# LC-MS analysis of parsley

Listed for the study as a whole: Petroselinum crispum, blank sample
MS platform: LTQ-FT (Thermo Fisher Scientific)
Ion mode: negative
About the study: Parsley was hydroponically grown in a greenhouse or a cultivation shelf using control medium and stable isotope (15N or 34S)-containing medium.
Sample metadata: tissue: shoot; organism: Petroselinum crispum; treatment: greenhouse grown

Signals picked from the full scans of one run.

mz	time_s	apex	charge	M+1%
1025.315	2798	2.5e4	1	70
591.266	2801	4.8e4	1	27
727.173	2801	3.0e4	1	30
1381.236	2801	2.4e4	-	-
1137.332	2803	6.6e4	1	64
581.581	2803	3.3e4	-	-
480.438	2803	2.3e4	-	-
613.890	2803	2.2e4	-	-
736.662	2803	1.9e4	-	-
869.165	2803	1.8e4	-	-
697.365	2805	6.6e4	1	31
1005.252	2805	5.4e4	1	48
1107.320	2805	2.6e4	1	62
703.281	2805	2.5e4	1	28
1187.368	2805	2.5e4	1	45
1013.315	2805	1.9e4	1	44
325.093	2807	5.0e4	1	18
549.220	2807	4.4e4	1	20
605.188	2807	4.0e4	1	34
897.267	2807	3.9e4	1	35
931.216	2807	1.9e4	1	55
1033.283	2809	7.3e4	1	57
367.104	2809	7.2e4	1	15
939.278	2809	4.8e4	1	47
901.205	2809	2.4e4	1	47
651.267	2809	1.9e4	1	36
1229.285	2811	5.3e4	1	64
1135.280	2811	3.1e4	1	55
911.218	2811	3.1e4	2	71
931.441	2811	2.7e4	1	43
709.273	2811	1.9e4	-	-
651.157	2813	4.4e4	1	23
581.598	2813	3.3e4	-	-
487.183	2813	3.3e4	1	26
650.018	2813	3.1e4	-	-
1259.792	2813	2.8e4	-	-
1208.297	2813	2.6e4	2	114
480.444	2815	2.3e4	-	-
1081.342	2815	2.0e4	1	48
1083.357	2817	9.5e4	1	54
